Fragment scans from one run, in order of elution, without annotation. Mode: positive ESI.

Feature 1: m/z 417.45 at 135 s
385.0703 999
399.0901 453
364.7318 360
407.8111 206
247.0600 202
366.4532 163
411.0813 156
395.4879 148
398.4751 140
328.1875 114
347.2681 106
335.6607 93
299.8764 93
219.0432 90
285.0477 82
399.8180 82
257.0981 80
226.9884 80
341.7783 79
284.0902 79
317.7984 78
402.4649 76

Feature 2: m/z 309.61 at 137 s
300.3608 999
292.2386 972
291.0529 912
278.3358 770
285.7343 675
277.0994 626
158.1203 558
302.9627 465
249.9964 454
152.9628 395
280.7672 352
236.1564 337
249.0604 336
296.0101 321
286.6929 305
306.2017 290
274.3059 288
192.0153 282
287.8224 269
229.2179 254
298.3668 245
251.0112 244

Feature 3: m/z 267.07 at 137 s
248.9749 999
165.9470 746
221.1587 383
243.7298 335
259.0018 217
258.0881 199
239.0624 135
251.0457 112
120.0684 94
136.9420 74
256.2079 74
209.9644 70
260.9230 69
210.8098 57
178.9178 47
224.1218 45
226.2685 44
163.8436 43
246.8393 42
203.0794 41
245.9938 41
256.8633 40

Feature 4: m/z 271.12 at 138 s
261.7721 999
247.8753 823
253.0303 594
239.1061 349
248.9258 322
249.7695 309
194.7705 306
262.7560 267
256.1642 233
246.9341 223
242.9081 214
225.0235 170
264.9008 170
268.2425 165
147.1566 148
172.8591 129
242.0656 127
104.9382 118
210.8326 114
176.9904 113
241.0421 96
215.0925 78

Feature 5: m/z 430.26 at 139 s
406.7087 999
412.2812 674
423.3115 453
421.1028 350
341.1682 308
372.7491 273
408.7416 236
401.4051 234
370.9657 223
422.2030 206
424.4943 194
397.9736 161
387.4028 131
357.4371 121
358.6874 108
414.5070 98
413.3857 97
313.0655 95
355.2499 95
426.8019 93
415.5023 92
410.4345 87

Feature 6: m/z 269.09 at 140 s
251.2143 999
245.8566 534
259.8469 421
237.2481 414
254.3038 374
205.0891 366
223.1379 323
138.1352 255
241.1064 214
255.1321 203
192.8991 184
218.8835 182
256.7552 160
233.1457 144
245.2329 106
263.1033 104
226.8519 82
209.2088 80
232.1464 78
135.0650 77
168.0957 65
205.7839 63

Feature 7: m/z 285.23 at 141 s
267.2183 999
253.1032 422
271.1465 381
276.2358 356
256.8609 355
270.2066 264
208.7990 226
222.9622 193
142.0816 181
255.0967 178
273.2080 151
239.0758 148
249.1584 132
280.0922 130
276.9424 124
196.1420 115
225.1210 114
236.9914 110
248.2853 110
213.0242 105
235.2739 101
210.7960 101

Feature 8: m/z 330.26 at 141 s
199.0069 999
229.1216 821
312.0930 765
213.0098 468
171.0865 312
306.6778 292
214.9727 274
321.0680 269
286.0229 203
302.0112 188
116.0360 185
298.3700 172
315.0021 128
284.8210 127
211.1070 116
293.2649 113
278.9659 95
225.1434 92
271.1600 92
131.9592 88
286.7569 83
268.0995 83

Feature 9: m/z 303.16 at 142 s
285.2821 999
293.8242 711
271.1841 599
148.0642 583
227.9021 560
243.8955 521
129.9267 408
172.0099 385
266.8629 374
257.1248 367
216.1136 329
281.0262 273
299.1476 262
279.7801 240
170.9368 227
296.8372 221
158.1983 184
213.2081 181
224.9329 171
214.0132 163
279.0816 160
144.0804 159

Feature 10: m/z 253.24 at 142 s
235.1728 999
225.2390 579
229.8282 348
207.0914 327
221.2357 294
242.7564 292
195.1944 280
166.0981 270
197.0449 236
136.9913 201
250.2581 150
119.8743 135
217.0142 128
237.9665 124
207.7704 115
199.1199 110
155.1299 96
202.9279 86
104.1367 80
223.8728 77
236.2994 67
179.1898 58

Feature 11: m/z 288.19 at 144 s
174.1009 999
270.1203 479
171.0146 428
279.0307 270
157.0862 242
256.0555 240
198.8102 227
243.2019 182
271.1689 171
274.0807 153
246.1639 147
273.2987 137
244.1304 132
132.0742 132
212.8622 132
242.2010 125
189.0665 120
285.0959 119
284.0682 115
156.1518 104
114.0619 98
175.1652 98

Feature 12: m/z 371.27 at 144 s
353.1908 999
240.2527 737
368.8363 348
338.9496 252
361.8221 239
367.7369 210
354.1683 178
222.1581 153
281.8447 147
349.8931 138
328.3643 124
312.2842 109
351.7494 92
362.7307 85
366.6877 75
314.2213 73
358.4262 70
330.0663 70
258.1884 70
293.7751 63
340.2420 63
348.1866 62

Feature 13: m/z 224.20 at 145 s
218.9038 999
206.1340 565
201.0006 326
218.1739 275
164.0405 224
178.1281 140
168.0268 84
179.2095 81
164.8227 77
215.0548 61
209.9921 60
215.9188 50
208.8597 49
193.1918 48
133.9663 39
105.0883 39
167.0520 34

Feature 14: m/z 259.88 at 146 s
112.0308 999
242.0686 457
240.9880 361
146.9575 331
243.0389 286
129.0575 277
244.1250 252
214.2204 153
199.9759 150
250.9379 150
230.2795 119
229.1188 111
137.0548 102
246.0154 98
235.8133 95
189.0790 93
217.1959 92
112.9731 84
232.2339 64
223.0977 61
213.1711 56
227.2335 55

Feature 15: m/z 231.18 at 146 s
71.9308 999
132.0011 297
213.1037 207
184.9981 179
86.0234 127
202.7735 76
199.0892 43
137.0527 32
188.1036 32

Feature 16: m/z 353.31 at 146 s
329.6930 999
335.0245 502
344.0270 436
330.7322 213
304.7796 202
343.4098 200
328.9948 190
292.9095 180
277.1836 167
236.0878 150
280.9315 147
271.9076 146
325.3030 141
323.3774 138
332.6585 129
295.0934 120
279.3317 118
348.7440 113
264.0577 108
328.2529 107
321.1416 107
178.1598 107

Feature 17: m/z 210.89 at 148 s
198.8929 999
154.9777 253
193.0674 209
165.1400 180
198.2067 165
95.1272 153
202.9773 121
137.0139 107
187.8239 103
123.0573 63
186.9641 62
105.0601 60
141.0680 57
80.9738 56
167.2149 49
192.1234 46
159.0087 46
179.1111 43
183.2130 43
196.9682 43
70.0440 42
128.0834 41

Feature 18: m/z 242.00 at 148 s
227.0486 999
227.7553 890
224.1670 860
238.8869 742
231.8706 711
219.8320 645
172.1059 582
233.8690 494
218.8699 481
228.8913 424
182.0784 362
232.8652 345
185.9833 297
217.8312 268
182.8605 211
173.1985 195
136.1006 182
209.9581 154
214.0108 148
128.0580 133
123.0260 132
171.0879 129

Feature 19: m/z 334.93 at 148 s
311.7340 999
173.1248 303
310.7727 177
325.9216 134
317.0469 114
192.1048 58
312.7667 57
316.2885 57
322.7300 47
313.8896 44
303.2937 41
325.0234 39
261.2359 38
323.9117 36
290.3180 36
330.8146 33
275.1805 32
187.0805 31
244.9205 30

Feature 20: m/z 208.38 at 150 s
202.8679 999
148.1155 662
184.9950 648
133.9251 615
189.9987 542
105.1040 320
176.0921 277
190.8617 232
205.1895 199
180.0719 195
181.1217 183
95.1124 158
137.9929 139
201.8603 131
130.9144 117
171.8154 104
162.0455 101
166.1517 92
172.7946 90
122.9089 85
149.0068 77
152.0466 66

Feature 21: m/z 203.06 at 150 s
131.9612 999
85.9826 979
174.9489 596
185.0169 558
157.1274 523
144.0917 208
146.9606 190
179.9069 161
197.0873 129
143.1347 122
197.8092 122
116.0701 121
186.2208 113
161.0329 98
198.8547 85
146.1310 78
174.0691 70
129.0493 69
106.9422 67
170.8316 65
176.9491 53
133.0164 50

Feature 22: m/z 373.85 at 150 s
355.2318 999
371.8990 966
226.9135 782
342.1426 551
129.1508 509
364.7896 403
197.1751 298
147.1457 277
370.7798 271
297.7441 258
341.1367 258
330.3138 246
242.2982 245
319.3267 237
245.1729 225
365.7228 212
345.8564 211
367.7323 204
189.0801 193
316.2753 187
338.7154 183
322.0480 181

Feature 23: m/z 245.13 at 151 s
85.9331 999
221.8318 746
216.9418 344
199.0771 239
226.9366 172
230.1345 89
131.9479 79
212.9250 77
236.8549 60
230.7451 52
241.1657 44
241.8505 42
200.9687 39
184.9285 37
238.7436 37
209.1559 35
233.2848 32
150.9162 32

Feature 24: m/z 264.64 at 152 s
120.0690 999
115.9684 848
247.0651 578
117.0677 540
241.8943 283
246.2518 244
121.0653 214
219.2371 201
166.0688 145
249.2571 120
256.1442 72
253.1478 65
240.9648 64
194.1550 63
189.0117 59
256.7770 54
226.1160 51
182.9430 48
164.2104 46
227.9128 36
201.1375 35
261.3102 34

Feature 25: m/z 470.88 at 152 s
447.8232 999
447.1892 697
464.3099 264
463.2718 116
465.2929 110
461.7126 102
308.1576 71
462.4463 56
438.1425 55
451.6606 51
453.3983 44
307.1529 43
461.0999 43
355.1288 37
454.9427 30

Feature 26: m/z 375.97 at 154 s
357.4230 999
213.1613 933
370.4436 858
358.2983 705
366.6693 659
359.3613 328
369.6602 301
328.6689 300
353.7870 298
367.9205 283
327.7428 267
319.1523 261
353.0264 260
340.2520 238
360.3648 220
227.8341 202
214.1894 186
304.3120 183
294.7599 175
289.2463 171
312.1394 163
354.7835 159

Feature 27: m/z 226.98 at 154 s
209.1493 999
191.1264 496
135.0903 315
203.9802 297
95.1210 209
217.8967 169
80.9553 150
108.9799 137
217.0933 122
149.1564 103
93.0613 96
163.1364 96
184.9626 76
113.1309 71
190.2458 71
214.8107 69
151.1107 64
115.9354 53
110.9526 52
210.1160 52
97.0155 51
124.8882 46

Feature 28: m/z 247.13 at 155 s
223.8005 999
241.2769 456
229.1788 199
203.1550 187
219.0181 179
232.8728 122
86.0984 85
187.0109 81
147.8191 73
238.0331 71
223.1520 59
201.1326 54
199.0907 45
226.2408 41
133.0960 41
217.2153 40
240.0123 39
175.0128 38
118.0193 37
105.0794 37
179.0763 37
230.0683 35

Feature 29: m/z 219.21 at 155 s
124.9510 999
195.8566 378
212.9814 280
201.0778 236
173.1065 146
190.8728 112
203.1732 90
158.9770 64
85.9275 62
195.2239 56
101.9778 55
163.0272 55
148.1127 51
84.0190 41
120.0146 39

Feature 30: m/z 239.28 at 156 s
84.0498 999
211.1971 485
221.1104 440
229.8253 151
226.9480 82
228.7499 79
181.0480 72
154.9950 63
179.2057 63
177.1585 56
111.0781 52
180.0947 49
134.0528 48
160.8933 42
222.1439 36
235.0674 31

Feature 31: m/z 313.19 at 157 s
289.7917 999
307.3130 776
254.2013 617
204.7573 192
306.6714 155
294.8657 152
305.9515 138
137.0581 117
290.8724 113
242.1797 106
297.9627 83
148.9741 79
225.2284 64
276.7567 58
301.0958 56
255.1269 52
303.9336 47
304.7188 44

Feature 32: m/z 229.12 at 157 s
116.0387 999
135.0355 711
152.8178 433
211.0525 144
218.8214 77
220.1541 72
150.9013 56
152.1722 53
69.9760 49
104.9562 49
192.8319 41
201.1414 41
85.9572 38
216.8000 37
143.0790 37
187.2121 30

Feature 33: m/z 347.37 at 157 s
288.1090 999
314.1092 280
317.1773 250
244.2213 161
289.1989 139
332.1573 128
329.0681 120
279.1381 96
315.0723 86
270.2194 77
257.1655 54
230.1395 49
338.3007 47
318.1331 46
258.2594 44
245.1847 39
255.1917 38
308.3826 32

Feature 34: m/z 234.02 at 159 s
210.7691 999
216.0940 761
219.1662 467
187.9798 378
105.0313 324
217.2455 272
220.1536 201
212.0404 170
222.2630 166
174.0802 118
189.0945 105
164.1925 85
206.1910 82
147.1467 63
161.0764 54
197.8929 54
204.7860 51
174.8696 44
149.0714 42
183.9780 41
177.1181 31
223.8280 30

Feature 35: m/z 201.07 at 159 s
104.9297 999
86.9357 315
190.0020 204
183.1979 193
184.0779 123
173.1103 115
177.9296 81
68.9524 76
195.9452 56
155.1138 55
197.1951 53
131.0188 42
159.1580 40
107.8492 40
180.7991 37
168.9580 37
141.0712 34

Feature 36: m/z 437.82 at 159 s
414.8391 999
419.3914 659
275.1473 377
428.9148 265
428.0156 246
379.2140 238
420.4366 233
361.0053 222
414.1885 219
415.9930 218
425.3638 214
338.9326 212
393.8867 203
389.8487 201
391.8248 199
383.1619 196
418.6893 180
405.3061 179
431.4131 179
358.6699 170
377.1773 156
422.1187 154

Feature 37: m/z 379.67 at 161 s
347.1634 999
373.6676 313
361.0663 274
298.2856 139
362.1843 117
348.1956 82
324.2081 74
330.2307 54
217.1707 53
371.3938 42
364.6841 41
314.7516 38
352.0060 31
365.8673 31
355.6645 31
339.6976 30

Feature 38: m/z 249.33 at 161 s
189.0800 999
203.1034 799
231.1742 531
225.7850 361
240.1028 295
213.1097 279
193.0987 251
176.9929 224
220.9072 197
153.1385 196
246.0485 155
132.9787 154
165.1154 153
191.9881 153
119.0825 145
149.1679 126
167.1023 114
161.1818 108
234.8756 107
232.1205 103
244.0489 93
234.1320 91

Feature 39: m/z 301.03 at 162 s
158.0663 999
291.9550 482
289.3456 461
282.9975 450
255.2207 214
297.9552 211
295.2535 202
272.9266 187
269.1659 153
262.9457 153
264.8980 135
242.9898 128
271.9490 126
286.0923 117
297.1041 112
284.7866 101
283.8414 91
224.8210 86
206.8867 84
115.9725 76
248.8739 73
266.1604 60

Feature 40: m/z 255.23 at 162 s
237.0241 999
246.0558 542
239.9895 269
223.0687 234
209.0628 232
247.2774 227
238.1208 222
202.7834 208
240.8495 203
226.7523 182
219.1634 135
196.1025 121
211.1892 118
239.1392 102
212.9420 102
130.0859 92
201.0575 88
251.9535 80
205.1859 79
253.0924 71
140.8909 65
168.0966 64

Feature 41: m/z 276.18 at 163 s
252.8136 999
258.0542 578
266.9004 473
272.2423 450
248.0826 386
230.1561 314
253.7233 310
263.8079 255
231.9843 249
244.0008 240
273.2927 186
245.9209 184
254.7476 150
201.9841 137
259.1324 134
116.0451 121
206.9647 120
226.8095 120
162.1030 105
216.1810 101
218.9257 96
269.9133 87

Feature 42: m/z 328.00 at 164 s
215.1198 999
229.0288 777
211.0739 479
115.9466 439
197.1101 411
318.9201 410
305.9826 321
304.2849 315
212.9955 301
305.0084 224
316.0925 212
270.2238 200
297.1066 195
269.2395 149
310.2791 149
284.1586 148
295.9584 139
313.2447 130
294.8570 127
298.0772 123
312.1472 119
278.0262 106

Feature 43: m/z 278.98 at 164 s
165.8897 999
120.0479 984
261.1613 949
218.9537 715
250.8960 565
260.3035 551
266.8877 494
269.3137 404
85.9773 399
202.8471 339
246.7334 333
215.1501 318
149.1189 295
233.2059 293
270.1414 284
239.0720 264
218.0496 263
271.0782 245
273.7946 235
180.1705 204
230.9578 197
272.8560 186

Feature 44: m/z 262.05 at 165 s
244.1115 999
240.2000 822
247.7754 790
253.3048 420
234.0960 401
230.2838 390
241.1497 301
148.1785 300
174.0908 268
216.1925 258
204.0972 252
181.0701 224
254.1659 197
224.0751 147
226.2608 143
248.8628 140
132.8972 135
176.8123 122
211.7743 120
85.9402 118
246.9329 116
145.9085 104

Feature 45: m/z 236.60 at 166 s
218.0974 999
144.1490 949
219.0199 495
100.0744 404
213.7716 381
228.0778 278
84.8972 256
222.9529 253
166.0172 220
205.2459 207
130.9001 203
86.9447 192
164.0399 182
226.8829 147
145.1696 139
153.1451 132
122.0046 132
215.0147 116
176.2093 109
195.2513 106
216.8070 105
173.0579 92

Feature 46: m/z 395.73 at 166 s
371.7562 999
366.4072 862
389.1095 856
288.6946 520
387.2469 494
377.1296 480
329.0683 388
378.1574 378
386.3949 314
338.7197 249
381.6818 234
367.2162 215
347.3734 212
314.3090 212
278.2265 191
348.7643 186
358.4135 177
374.3122 171
346.0748 168
265.1174 160
229.0361 156
338.0361 155

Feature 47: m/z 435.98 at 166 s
273.1685 999
426.2654 273
274.1716 215
370.2182 178
418.3100 164
378.0361 159
416.9550 158
427.0362 134
417.6903 109
379.0023 103
386.6732 98
363.8401 98
412.9151 98
403.1681 96
389.1790 87
355.2952 83
398.9320 82
421.4080 67
377.4006 66
396.7814 65
376.4365 65
414.0813 65

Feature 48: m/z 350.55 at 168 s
332.2321 999
326.7793 819
341.3613 692
260.9784 593
333.0825 486
344.2214 448
318.1552 416
328.6977 337
312.6627 268
327.8951 266
306.0967 263
244.9285 262
315.3850 258
334.0682 254
291.0563 223
336.0947 223
304.9055 211
347.0426 210
304.0130 210
340.3784 200
166.0233 196
339.1778 191

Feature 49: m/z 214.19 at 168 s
158.0101 999
168.0198 495
140.9910 385
142.0314 179
140.0011 73
196.0619 50
208.8299 34

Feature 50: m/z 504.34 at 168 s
486.1660 999
437.6571 759
446.9813 689
482.0575 629
341.9406 537
494.2470 475
415.0713 359
460.7336 343
343.3135 339
449.1910 318
453.0552 249
480.9591 230
472.0606 222
480.3375 213
487.2712 208
379.1691 206
352.0982 203
329.1890 195
456.9442 186
498.3909 163
296.8577 155
407.6964 154

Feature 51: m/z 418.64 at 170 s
386.0938 999
400.2747 675
360.9880 497
370.3498 396
351.9433 379
409.4834 357
406.2019 324
401.2690 298
369.2060 292
384.4147 267
387.2781 262
337.0415 259
407.0971 250
367.8703 248
365.0135 232
402.1808 228
382.4063 218
366.7495 212
301.0886 203
394.7168 202
304.1526 194
391.0523 183

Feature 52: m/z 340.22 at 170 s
209.0733 999
328.1778 137
316.7140 106
317.7980 63
322.1960 58
282.2937 37
309.8296 34

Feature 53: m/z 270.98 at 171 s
253.0722 999
239.2165 815
249.2569 646
247.0067 582
262.0361 524
254.1346 479
241.8889 411
192.8633 384
260.9340 384
242.7876 372
211.0926 369
230.9822 367
260.2747 365
177.1450 351
221.7914 340
192.2486 305
213.1291 301
247.8680 284
174.7947 262
228.0618 225
225.1931 202
262.8414 195

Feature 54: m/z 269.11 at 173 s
192.8920 999
190.8224 674
251.1610 414
205.2470 274
260.7196 252
241.2901 241
257.3235 240
258.7108 219
256.3125 184
237.0756 174
223.2495 142
254.0717 140
209.2337 140
163.1250 96
263.9033 87
259.9850 82
263.1288 60
233.0574 54
248.8531 52
155.0667 43
159.0276 41
192.1530 39

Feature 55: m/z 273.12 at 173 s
255.0967 999
241.1502 740
244.7597 626
258.2851 418
226.9026 322
199.0465 279
260.0186 236
216.8971 235
176.1524 233
212.8686 233
250.7290 221
200.7603 217
267.1685 191
214.7728 181
261.8635 174
223.1228 174
237.2034 163
244.0931 157
228.9757 153
139.8414 117
214.1179 111
142.9620 110

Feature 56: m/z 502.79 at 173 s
484.2888 999
445.1033 450
485.1631 413
426.8356 383
413.1005 380
435.9370 358
457.4546 350
489.5876 340
445.8674 268
480.1653 267
260.0401 245
467.1137 233
456.3455 225
486.0833 210
492.1237 199
473.2835 197
355.8174 196
471.3236 193
461.8295 182
387.1410 177
478.7984 170
493.0679 170

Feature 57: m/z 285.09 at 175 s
276.0536 999
252.8742 964
267.2054 793
269.9749 727
270.9762 520
222.9885 518
209.0180 500
226.2812 474
239.1824 424
240.2362 416
235.1662 384
208.2641 377
236.9645 336
253.9625 318
241.1409 264
225.2239 236
236.2460 222
276.8429 213
281.7872 192
243.1433 153
238.0039 142
188.8189 140

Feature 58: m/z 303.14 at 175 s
158.0939 999
291.0576 659
285.0634 575
288.0550 359
271.2542 258
244.0814 241
290.0806 162
172.0173 145
129.9734 139
208.9871 118
186.0701 108
258.0854 99
229.1917 94
200.1687 85
170.9859 82
101.9787 80
253.3069 75
267.0686 73
244.8713 67
198.1687 62
286.7018 61
228.1795 60

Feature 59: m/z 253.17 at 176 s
235.1986 999
249.8620 380
241.2313 349
221.2054 310
204.1739 299
243.8836 247
139.0393 200
206.9451 181
217.1853 159
136.9652 149
228.9347 141
159.0085 133
184.8170 126
235.9829 125
211.8048 106
123.0288 102
104.1245 102
215.2626 100
197.9243 100
245.1223 99
243.2761 95
191.2438 92

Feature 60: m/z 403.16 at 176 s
379.7548 999
384.9587 379
392.7866 248
392.1353 198
306.3306 128
391.1232 118
337.1754 112
374.2603 88
393.8793 84
374.9352 79
389.1568 74
345.3586 69
385.7633 68
307.0845 67
380.7428 60
215.1892 58
364.9548 53
371.3303 53
388.3695 49
394.7426 48
314.1963 47
367.1596 46

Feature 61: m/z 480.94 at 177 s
463.2536 999
462.4333 544
471.7646 480
319.3524 461
414.7479 459
409.1913 315
453.0699 309
422.3644 304
442.1443 291
365.6985 261
436.3044 241
435.1889 231
437.3535 224
391.3878 201
349.2685 189
433.1583 177
457.6887 164
470.7004 163
316.8484 159
438.5248 155
445.0834 153
401.4231 145

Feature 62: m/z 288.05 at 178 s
174.0340 999
239.2955 933
278.8525 414
230.1605 350
270.0519 325
275.8098 289
129.8519 189
157.0091 141
170.9184 117
211.8126 113
243.2050 112
189.0221 111
228.1845 100
231.0964 93
229.1569 92
256.1993 92
132.0437 86
276.8158 86
271.0819 83
252.2351 80
114.0037 76
213.0135 72

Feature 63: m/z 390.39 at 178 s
367.7133 999
384.7652 514
383.7613 145
294.7044 121
351.7964 102
380.7234 101
379.6685 92
382.4443 90
359.4342 78
374.8432 77
341.9256 69
351.0776 65
332.7937 56
332.1357 51
342.9389 49
388.3054 47
372.2268 44
259.2914 42
358.0687 40
360.0444 37
290.8135 36
377.0692 33

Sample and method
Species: Okeania plumata
Acquired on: LTQ Advantage Max spectrometer
Run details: method: LTQ Advantage Max; material: cyanobacteria
Project: Cyanobacteria, Okeania plumata
